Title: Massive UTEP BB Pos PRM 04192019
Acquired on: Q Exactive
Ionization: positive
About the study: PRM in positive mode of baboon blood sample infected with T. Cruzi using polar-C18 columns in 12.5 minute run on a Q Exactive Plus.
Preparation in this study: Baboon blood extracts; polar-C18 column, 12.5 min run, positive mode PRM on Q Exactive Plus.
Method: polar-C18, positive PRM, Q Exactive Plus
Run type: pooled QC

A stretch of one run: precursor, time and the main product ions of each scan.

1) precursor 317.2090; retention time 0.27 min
{"moz": [80.948, 82.945, 134.019, 138.906, 140.903, 191.040, 191.076, 198.862, 200.859, 256.820, 258.817],
 "I": [100, 69, 3, 2, 4, 29, 2, 10, 4, 3, 4]}

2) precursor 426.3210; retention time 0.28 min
{"moz": [80.948, 82.945, 96.922, 112.896, 114.893, 120.003, 134.019, 135.003, 140.068, 164.920, 191.040, 191.076, 222.867, 232.896],
 "I": [37, 10, 100, 9, 16, 10, 29, 25, 7, 9, 62, 8, 10, 32]}

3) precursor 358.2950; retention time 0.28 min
{"moz": [80.948, 96.922, 106.951, 112.896, 114.893, 120.003, 125.021, 164.029, 164.920, 184.094, 222.882, 232.895, 239.112, 245.075],
 "I": [16, 100, 5, 4, 5, 3, 5, 7, 9, 12, 2, 10, 8, 7]}

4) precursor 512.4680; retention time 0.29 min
{"moz": [80.948, 82.945, 90.977, 96.922, 140.903, 160.034, 198.861, 200.859, 208.890, 216.923, 256.821, 258.817, 266.849, 268.846],
 "I": [100, 80, 5, 21, 6, 14, 8, 7, 12, 8, 8, 18, 7, 8]}

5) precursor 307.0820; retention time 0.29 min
{"moz": [62.982, 74.097, 80.948, 104.992, 120.987, 132.003, 134.019, 140.068, 141.072, 162.997, 173.029, 181.008, 191.040, 191.076],
 "I": [9, 6, 9, 12, 6, 8, 8, 43, 30, 11, 6, 32, 100, 11]}

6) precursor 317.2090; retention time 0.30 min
{"moz": [62.982, 80.948, 82.945, 140.903, 154.969, 191.040, 198.862, 200.859, 212.972, 256.820, 258.817, 280.961],
 "I": [3, 100, 67, 4, 7, 16, 9, 5, 3, 3, 4, 4]}

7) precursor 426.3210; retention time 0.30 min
{"moz": [62.982, 80.948, 82.945, 96.922, 134.019, 135.003, 136.048, 174.013, 181.008, 191.040, 191.077, 192.024, 192.043, 310.874],
 "I": [14, 67, 15, 11, 29, 82, 10, 15, 8, 100, 11, 9, 14, 8]}

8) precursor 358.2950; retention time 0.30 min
{"moz": [62.982, 80.948, 82.945, 96.922, 104.992, 162.997, 174.013, 181.008, 231.972, 239.114, 242.038, 245.075, 289.932, 299.959],
 "I": [22, 100, 12, 21, 13, 11, 82, 23, 22, 18, 16, 13, 11, 12]}

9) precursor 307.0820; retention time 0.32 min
{"moz": [62.982, 70.062, 80.948, 104.992, 132.003, 132.987, 140.068, 141.072, 162.997, 173.030, 181.008, 191.040, 191.076, 219.945],
 "I": [8, 4, 15, 6, 10, 4, 7, 6, 6, 5, 20, 100, 10, 4]}

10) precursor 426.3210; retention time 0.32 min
{"moz": [62.982, 80.948, 82.945, 134.019, 135.003, 191.040, 191.077, 192.043, 192.961, 250.920, 252.917, 308.879, 310.874],
 "I": [4, 29, 8, 4, 100, 29, 3, 3, 6, 9, 6, 5, 6]}

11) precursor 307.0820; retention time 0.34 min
{"moz": [62.982, 70.061, 80.948, 104.993, 132.003, 132.987, 140.068, 141.071, 162.998, 173.029, 181.008, 191.040, 191.076, 219.944],
 "I": [6, 5, 30, 7, 11, 6, 6, 5, 7, 5, 19, 100, 10, 5]}

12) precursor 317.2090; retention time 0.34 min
{"moz": [62.982, 80.948, 82.945, 138.906, 140.903, 154.969, 164.930, 191.040, 198.862, 200.859, 256.820, 258.818],
 "I": [2, 100, 63, 2, 4, 3, 2, 8, 10, 5, 2, 4]}

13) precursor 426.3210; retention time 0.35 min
{"moz": [62.982, 80.948, 82.945, 134.019, 135.003, 181.008, 191.040, 192.024, 192.042, 192.961, 250.919, 252.916, 308.876, 310.874],
 "I": [7, 39, 10, 3, 100, 2, 23, 5, 3, 3, 10, 6, 6, 6]}

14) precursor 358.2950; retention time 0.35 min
{"moz": [62.982, 80.948, 82.945, 104.107, 104.992, 162.998, 164.920, 174.013, 181.008, 182.011, 184.887, 221.102, 222.879, 239.110],
 "I": [7, 100, 18, 6, 9, 6, 23, 30, 31, 5, 5, 5, 6, 6]}

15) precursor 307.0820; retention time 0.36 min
{"moz": [80.948, 104.993, 132.003, 132.987, 162.997, 164.918, 164.930, 173.029, 180.894, 181.008, 186.911, 191.040, 191.076, 238.853],
 "I": [53, 7, 11, 4, 8, 19, 12, 8, 11, 16, 7, 100, 10, 7]}

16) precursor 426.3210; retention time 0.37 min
{"moz": [62.982, 80.948, 82.945, 104.992, 135.003, 164.920, 191.041, 192.024, 250.921, 252.917, 308.762, 308.879, 310.874],
 "I": [6, 48, 12, 2, 100, 9, 17, 3, 12, 6, 3, 2, 6]}

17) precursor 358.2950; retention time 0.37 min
{"moz": [62.982, 80.948, 82.945, 104.992, 135.003, 162.998, 164.920, 174.013, 181.008, 184.890, 184.980, 222.878, 242.936, 298.962],
 "I": [5, 100, 22, 6, 10, 6, 55, 26, 20, 6, 5, 8, 5, 8]}

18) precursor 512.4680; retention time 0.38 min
{"moz": [62.982, 80.948, 82.945, 96.922, 104.107, 162.050, 164.919, 164.930, 186.911, 221.019, 222.879, 244.870, 280.092, 280.839],
 "I": [27, 82, 35, 45, 22, 29, 100, 26, 29, 21, 28, 19, 30, 30]}

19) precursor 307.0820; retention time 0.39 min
{"moz": [62.982, 70.062, 80.948, 82.945, 135.003, 140.068, 164.919, 164.930, 180.894, 181.008, 186.912, 191.040, 191.077, 238.853],
 "I": [12, 11, 73, 13, 13, 6, 76, 19, 26, 23, 13, 100, 16, 6]}

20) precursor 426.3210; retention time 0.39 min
{"moz": [62.982, 80.948, 82.945, 135.003, 164.919, 164.932, 191.041, 192.024, 192.961, 250.919, 252.917, 308.879, 310.759, 310.873],
 "I": [4, 44, 15, 100, 12, 3, 14, 4, 3, 10, 3, 3, 3, 4]}

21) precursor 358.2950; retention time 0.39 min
{"moz": [62.982, 80.948, 82.945, 135.003, 164.920, 174.013, 181.008, 184.888, 189.072, 222.878, 242.845, 268.950, 298.960, 300.948],
 "I": [7, 100, 9, 28, 95, 17, 8, 6, 6, 9, 5, 20, 9, 8]}

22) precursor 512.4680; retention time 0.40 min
{"moz": [62.982, 80.948, 82.945, 96.922, 104.107, 135.002, 162.014, 162.050, 164.920, 186.912, 189.073, 221.020, 276.932, 280.092],
 "I": [11, 70, 31, 35, 8, 20, 23, 29, 100, 9, 8, 8, 8, 8]}

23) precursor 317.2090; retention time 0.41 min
{"moz": [62.982, 80.948, 82.945, 144.978, 152.081, 154.969, 172.973, 190.983, 194.961, 212.972, 238.951, 244.994, 258.979, 280.961],
 "I": [26, 38, 21, 13, 7, 100, 12, 11, 16, 35, 11, 15, 14, 48]}

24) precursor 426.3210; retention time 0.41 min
{"moz": [62.982, 69.095, 80.948, 82.945, 135.003, 154.969, 164.919, 174.014, 224.898, 227.883, 250.918, 296.934, 335.904, 380.966],
 "I": [25, 4, 46, 6, 100, 33, 32, 9, 5, 7, 5, 7, 5, 13]}

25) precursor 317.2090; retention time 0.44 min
{"moz": [62.982, 80.948, 82.945, 137.045, 143.031, 144.035, 154.969, 164.920, 172.973, 196.094, 197.099, 212.972, 244.996, 280.961],
 "I": [23, 29, 15, 15, 32, 16, 100, 27, 14, 23, 33, 36, 14, 49]}

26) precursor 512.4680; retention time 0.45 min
{"moz": [80.948, 154.970, 164.920, 176.066, 184.979, 218.077, 226.045, 256.190, 338.119, 350.345, 357.933, 359.773, 454.855, 499.687],
 "I": [8, 4, 47, 100, 4, 4, 5, 4, 28, 4, 4, 4, 4, 4]}

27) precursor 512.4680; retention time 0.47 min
{"moz": [56.966, 86.097, 164.920, 176.065, 184.980, 236.821, 242.069, 248.082, 325.163, 332.101, 338.118, 355.206, 366.853, 421.951],
 "I": [7, 7, 68, 100, 8, 6, 8, 9, 6, 7, 24, 7, 6, 8]}

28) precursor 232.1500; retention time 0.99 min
{"moz": [55.935, 60.081, 84.960, 85.029, 111.968, 113.964, 128.951, 159.989, 173.080, 174.127, 208.884, 208.955, 226.895, 232.151],
 "I": [5, 5, 7, 100, 24, 7, 6, 6, 7, 10, 5, 22, 4, 33]}

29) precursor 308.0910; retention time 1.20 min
{"moz": [70.019, 72.045, 94.042, 128.977, 135.068, 164.046, 197.891, 248.939, 261.972, 276.237, 290.950],
 "I": [75, 12, 19, 13, 80, 20, 14, 24, 100, 16, 31]}

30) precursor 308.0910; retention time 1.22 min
{"moz": [51.021, 70.017, 70.021, 94.041, 97.028, 135.068, 143.069, 199.230, 228.963, 233.794, 248.940, 261.972, 290.950],
 "I": [14, 37, 32, 15, 19, 92, 17, 20, 16, 15, 68, 100, 40]}

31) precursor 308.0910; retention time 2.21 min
{"moz": [70.020, 72.923, 86.916, 89.960, 100.112, 174.113, 235.969, 278.920],
 "I": [100, 17, 19, 18, 18, 73, 24, 19]}

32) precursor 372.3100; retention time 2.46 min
{"moz": [91.054, 110.071, 116.966, 144.080, 190.034, 191.018, 242.029, 259.043, 260.040, 283.055, 300.069, 301.066, 327.044, 345.056],
 "I": [51, 11, 10, 62, 10, 29, 25, 8, 86, 11, 9, 100, 28, 52]}

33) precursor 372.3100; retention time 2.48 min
{"moz": [56.889, 91.055, 110.071, 116.966, 144.081, 190.035, 191.018, 242.029, 259.046, 260.039, 283.056, 301.066, 327.044, 345.055],
 "I": [7, 30, 12, 10, 41, 13, 28, 8, 9, 100, 10, 53, 9, 38]}

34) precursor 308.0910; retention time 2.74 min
{"moz": [70.021, 84.960, 95.061, 120.056, 133.063, 134.071, 146.071, 216.149, 244.144, 246.160, 262.155, 262.989, 264.170, 290.149],
 "I": [14, 5, 6, 11, 39, 13, 20, 19, 100, 11, 43, 6, 6, 48]}

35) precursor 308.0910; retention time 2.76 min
{"moz": [95.061, 120.056, 122.071, 133.063, 134.071, 146.071, 160.086, 181.016, 216.149, 244.144, 246.159, 262.155, 264.170, 290.150],
 "I": [7, 11, 6, 43, 15, 26, 7, 5, 25, 100, 11, 47, 6, 54]}

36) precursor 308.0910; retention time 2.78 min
{"moz": [70.022, 95.061, 120.056, 133.063, 134.072, 146.071, 181.017, 199.028, 216.149, 244.144, 262.154, 262.990, 264.170, 290.150],
 "I": [14, 8, 7, 38, 9, 21, 17, 15, 23, 100, 45, 18, 8, 51]}

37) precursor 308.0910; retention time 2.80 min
{"moz": [70.020, 95.061, 133.063, 134.071, 146.071, 181.017, 199.028, 216.149, 244.144, 244.979, 246.159, 262.155, 262.988, 290.149],
 "I": [23, 14, 35, 14, 14, 31, 27, 25, 100, 11, 9, 39, 36, 64]}

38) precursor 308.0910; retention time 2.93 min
{"moz": [70.019, 79.925, 104.107, 181.016, 187.999, 199.028, 200.826, 262.990],
 "I": [100, 19, 25, 79, 23, 97, 21, 92]}

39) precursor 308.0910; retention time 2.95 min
{"moz": [75.047, 95.061, 137.934, 181.017, 199.027, 244.143, 262.989, 268.749, 281.000],
 "I": [27, 36, 32, 54, 61, 29, 100, 30, 29]}

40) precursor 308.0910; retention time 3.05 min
{"moz": [58.066, 104.107, 181.018, 184.073, 199.027, 211.098, 262.989, 274.049, 281.001],
 "I": [50, 96, 97, 90, 100, 45, 92, 71, 58]}

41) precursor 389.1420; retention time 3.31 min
{"moz": [70.003, 70.007, 70.066, 84.081, 86.097, 130.087, 133.061, 149.023, 182.154, 200.165, 234.149, 284.221, 329.243, 363.085],
 "I": [8, 8, 4, 100, 5, 36, 4, 6, 8, 6, 4, 6, 18, 4]}

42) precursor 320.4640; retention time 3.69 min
{"moz": [55.055, 82.053, 86.097, 86.985, 104.107, 120.081, 184.074, 236.792],
 "I": [48, 50, 76, 52, 56, 100, 58, 58]}

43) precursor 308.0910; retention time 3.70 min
{"moz": [70.020, 86.097, 120.080, 146.148, 152.057, 170.121, 252.729, 290.174],
 "I": [100, 19, 19, 21, 26, 22, 19, 76]}

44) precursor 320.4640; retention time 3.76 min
{"moz": [72.045, 86.097, 100.113, 110.096, 120.081, 128.107, 275.146, 275.176],
 "I": [7, 4, 3, 3, 3, 100, 2, 3]}

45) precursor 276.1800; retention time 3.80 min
{"moz": [56.965, 70.006, 80.945, 111.847, 116.966, 142.982, 161.060, 171.013, 184.930, 208.883, 235.044, 235.091, 252.871, 253.055],
 "I": [5, 23, 6, 6, 26, 9, 5, 9, 5, 8, 9, 6, 7, 100]}

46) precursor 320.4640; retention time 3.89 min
{"moz": [69.064, 80.044, 95.085, 104.107, 136.956, 247.869, 284.104, 302.174],
 "I": [16, 17, 26, 32, 18, 19, 21, 100]}

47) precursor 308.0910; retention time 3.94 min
{"moz": [56.965, 65.892, 70.022, 124.087, 124.999, 128.075, 190.990, 241.111, 262.933, 267.093, 285.099],
 "I": [40, 20, 100, 31, 21, 21, 20, 41, 26, 26, 91]}

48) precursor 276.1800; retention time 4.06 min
{"moz": [57.071, 80.946, 86.097, 95.086, 98.956, 116.966, 119.086, 165.003, 223.044, 235.045, 235.092, 241.054, 253.055, 254.057],
 "I": [3, 12, 4, 7, 9, 29, 4, 3, 13, 12, 11, 21, 100, 4]}

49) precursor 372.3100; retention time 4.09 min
{"moz": [68.050, 85.029, 86.097, 95.088, 104.107, 118.065, 130.065, 146.059, 184.073, 185.128, 214.847, 258.760, 295.165, 312.221],
 "I": [92, 43, 87, 34, 54, 70, 95, 65, 45, 100, 40, 44, 44, 42]}

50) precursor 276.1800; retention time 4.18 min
{"moz": [56.965, 80.946, 91.055, 98.956, 116.966, 208.883, 223.044, 226.895, 235.044, 235.092, 241.054, 253.055, 253.080, 254.058],
 "I": [5, 16, 10, 5, 33, 4, 15, 5, 13, 11, 22, 100, 5, 5]}

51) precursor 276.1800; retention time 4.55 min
{"moz": [56.966, 57.071, 58.057, 60.009, 70.034, 70.037, 180.888, 226.893, 252.873, 252.946],
 "I": [100, 44, 22, 22, 72, 37, 34, 25, 35, 25]}

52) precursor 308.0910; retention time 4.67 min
{"moz": [67.055, 70.020, 105.070, 216.902],
 "I": [28, 100, 31, 23]}

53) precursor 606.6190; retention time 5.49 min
{"moz": [86.097, 98.976, 104.107, 124.999, 184.074, 395.223, 413.236, 431.246, 436.254, 449.258, 454.264, 467.158, 472.273, 589.267],
 "I": [3, 7, 14, 3, 14, 30, 90, 100, 5, 76, 5, 4, 12, 23]}

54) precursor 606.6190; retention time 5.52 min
{"moz": [86.097, 104.107, 184.073, 239.775, 333.815, 395.224, 413.236, 431.246, 436.251, 449.258, 451.531, 472.270, 525.459, 589.265],
 "I": [5, 6, 19, 3, 4, 27, 88, 100, 5, 62, 4, 11, 3, 16]}

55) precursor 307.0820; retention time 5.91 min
{"moz": [55.055, 70.065, 70.069, 79.055, 95.086, 103.985, 105.070, 157.039],
 "I": [33, 100, 67, 40, 39, 35, 54, 43]}

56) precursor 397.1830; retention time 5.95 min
{"moz": [86.097, 95.085, 164.052, 184.073, 337.234, 379.268],
 "I": [28, 20, 13, 100, 53, 13]}

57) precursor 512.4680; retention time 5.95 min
{"moz": [56.898, 86.097, 117.041, 125.000, 140.068, 184.073, 209.931],
 "I": [5, 34, 5, 14, 29, 100, 6]}

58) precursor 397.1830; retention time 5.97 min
{"moz": [53.918, 125.000, 184.073, 195.062, 199.875, 208.911, 337.233],
 "I": [13, 26, 100, 14, 14, 13, 64]}

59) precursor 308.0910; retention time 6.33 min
{"moz": [60.889, 64.979, 70.023, 95.086, 125.001, 184.073, 237.106, 240.100],
 "I": [19, 19, 100, 24, 26, 30, 21, 37]}

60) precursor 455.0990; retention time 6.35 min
{"moz": [60.082, 70.066, 81.070, 86.097, 98.985, 115.037, 125.000, 140.069, 154.942, 184.073, 185.077, 395.277],
 "I": [4, 4, 4, 36, 4, 4, 27, 5, 4, 100, 6, 33]}

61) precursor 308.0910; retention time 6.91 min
{"moz": [57.071, 67.055, 69.071, 70.024, 86.097, 89.060, 104.107, 117.855, 220.906, 237.108, 263.261],
 "I": [39, 55, 40, 100, 46, 35, 45, 35, 41, 43, 39]}

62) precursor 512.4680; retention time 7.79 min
{"moz": [51.941, 86.097, 144.958, 170.974, 184.073, 189.992, 220.003, 333.187, 351.198, 406.216, 407.219, 424.228, 447.244, 466.237],
 "I": [11, 12, 14, 17, 26, 9, 11, 10, 10, 100, 11, 11, 21, 17]}

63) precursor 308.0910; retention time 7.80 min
{"moz": [55.055, 57.071, 70.021, 81.070, 95.071, 95.086, 116.002, 184.073],
 "I": [74, 36, 100, 58, 32, 48, 29, 37]}

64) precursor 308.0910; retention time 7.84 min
{"moz": [67.055, 69.070, 70.021, 70.024, 81.070, 86.096, 95.086, 125.001, 184.074, 298.133],
 "I": [77, 61, 100, 80, 42, 45, 52, 51, 63, 46]}

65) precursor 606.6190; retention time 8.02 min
{"moz": [57.070, 59.050, 60.081, 73.969, 81.070, 86.097, 89.060, 98.984, 101.060, 104.108, 125.000, 128.945, 156.903, 184.073],
 "I": [3, 5, 3, 2, 3, 36, 5, 2, 3, 2, 25, 2, 3, 100]}

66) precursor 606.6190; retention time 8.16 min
{"moz": [57.071, 60.082, 71.074, 86.097, 98.984, 104.107, 104.931, 125.000, 184.073, 185.077, 403.237],
 "I": [2, 3, 3, 32, 3, 4, 2, 27, 100, 3, 2]}

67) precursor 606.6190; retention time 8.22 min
{"moz": [59.050, 62.896, 71.073, 86.097, 103.872, 125.000, 184.073, 185.077, 217.006, 233.082, 234.222, 434.812, 445.444, 526.731],
 "I": [4, 3, 4, 47, 3, 29, 100, 2, 3, 4, 3, 3, 3, 3]}

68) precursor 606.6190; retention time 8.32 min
{"moz": [59.050, 60.081, 86.097, 87.044, 98.984, 104.107, 124.999, 147.949, 184.073, 185.078, 258.190, 511.234],
 "I": [4, 3, 44, 3, 4, 4, 21, 2, 100, 3, 2, 3]}

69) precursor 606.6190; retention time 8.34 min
{"moz": [59.050, 64.006, 71.074, 86.097, 95.086, 104.107, 125.000, 151.179, 184.073, 280.977],
 "I": [3, 3, 3, 46, 4, 4, 31, 3, 100, 3]}

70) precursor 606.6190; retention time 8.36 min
{"moz": [60.082, 67.055, 71.086, 86.097, 87.063, 89.060, 125.000, 184.073, 185.075, 187.187, 217.117, 262.722],
 "I": [3, 3, 3, 44, 2, 5, 26, 100, 3, 3, 3, 2]}

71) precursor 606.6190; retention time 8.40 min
{"moz": [59.050, 60.081, 71.073, 86.097, 89.060, 125.000, 184.073],
 "I": [5, 3, 4, 40, 5, 30, 100]}

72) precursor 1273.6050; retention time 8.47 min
{"moz": [104.107, 125.000, 146.982, 184.073, 474.019, 478.376, 721.465, 758.567, 780.550, 781.548, 1066.447, 1137.270, 1137.581, 1137.814],
 "I": [24, 21, 23, 100, 8, 7, 8, 7, 12, 12, 8, 8, 22, 11]}

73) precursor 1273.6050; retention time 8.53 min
{"moz": [91.055, 141.069, 147.117, 159.080, 163.015, 175.015, 184.073, 239.046, 337.023, 393.086, 469.117, 525.179, 581.242, 637.304],
 "I": [5, 5, 17, 3, 3, 4, 8, 6, 40, 18, 11, 19, 51, 100]}

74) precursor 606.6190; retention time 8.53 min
{"moz": [59.050, 60.081, 74.041, 86.097, 98.984, 125.000, 184.073, 185.075, 331.849, 486.541],
 "I": [3, 3, 3, 33, 4, 20, 100, 3, 3, 3]}

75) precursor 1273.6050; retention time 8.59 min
{"moz": [104.107, 125.000, 146.982, 184.073, 185.077, 295.859, 409.039, 436.243, 436.695, 471.713, 780.546, 1136.027, 1136.281, 1257.940],
 "I": [22, 28, 8, 100, 7, 6, 8, 6, 8, 6, 9, 12, 11, 8]}

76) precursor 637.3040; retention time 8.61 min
{"moz": [57.071, 83.050, 86.097, 89.060, 91.055, 125.000, 147.117, 184.073, 239.046, 337.023, 393.083, 525.179, 581.242, 637.303],
 "I": [50, 59, 28, 15, 13, 11, 44, 56, 14, 78, 26, 22, 100, 49]}

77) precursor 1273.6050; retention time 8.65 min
{"moz": [104.107, 125.000, 139.065, 139.941, 146.982, 184.073, 242.266, 246.034, 597.486, 701.471, 780.531, 1087.266, 1136.708],
 "I": [23, 12, 5, 5, 20, 100, 4, 5, 6, 5, 6, 6, 18]}

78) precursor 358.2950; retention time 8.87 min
{"moz": [65.953, 93.898, 169.858, 184.073, 320.922, 342.197],
 "I": [10, 12, 10, 49, 13, 100]}

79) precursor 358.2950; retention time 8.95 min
{"moz": [86.097, 184.074, 237.138, 342.196],
 "I": [9, 37, 10, 100]}

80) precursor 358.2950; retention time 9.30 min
{"moz": [92.096, 164.092, 184.073, 216.156, 342.196, 343.201],
 "I": [8, 7, 36, 8, 100, 17]}

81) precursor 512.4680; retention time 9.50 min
{"moz": [84.951, 89.060, 184.073],
 "I": [22, 100, 52]}

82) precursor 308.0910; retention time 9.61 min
{"moz": [55.055, 69.070, 70.020, 70.024, 89.060, 95.086, 109.101, 119.103, 122.007],
 "I": [51, 74, 100, 99, 56, 51, 84, 42, 42]}

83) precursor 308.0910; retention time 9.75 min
{"moz": [55.055, 70.020, 70.023, 81.070, 89.060, 95.086, 101.060, 154.890, 196.059],
 "I": [36, 84, 100, 60, 45, 73, 46, 37, 50]}

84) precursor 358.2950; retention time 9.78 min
{"moz": [184.073, 263.773, 269.246, 308.013, 321.026, 330.156, 342.196, 342.236, 343.203],
 "I": [8, 5, 7, 5, 5, 5, 100, 6, 21]}

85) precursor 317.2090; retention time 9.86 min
{"moz": [80.948, 162.044],
 "I": [100, 88]}

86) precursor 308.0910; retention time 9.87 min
{"moz": [59.050, 69.070, 70.020, 70.023, 81.070, 89.060, 95.086, 101.060, 106.908, 110.078, 163.149],
 "I": [63, 52, 100, 31, 49, 53, 38, 33, 37, 27, 31]}

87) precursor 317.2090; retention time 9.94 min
{"moz": [65.962, 80.948, 157.191],
 "I": [100, 88, 95]}

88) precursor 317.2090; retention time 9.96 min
{"moz": [60.091, 69.070, 80.948],
 "I": [68, 75, 100]}

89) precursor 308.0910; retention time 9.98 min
{"moz": [55.055, 59.050, 69.070, 70.024, 71.086, 89.060, 95.086, 101.060, 117.150, 196.061, 283.129, 290.171],
 "I": [36, 45, 40, 100, 43, 54, 54, 53, 36, 45, 37, 42]}

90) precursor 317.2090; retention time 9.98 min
{"moz": [66.979, 67.086, 80.948, 308.136],
 "I": [81, 84, 100, 90]}

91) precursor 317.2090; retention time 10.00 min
{"moz": [80.948, 81.071, 94.934, 109.023, 110.072, 261.063],
 "I": [100, 53, 45, 40, 66, 48]}
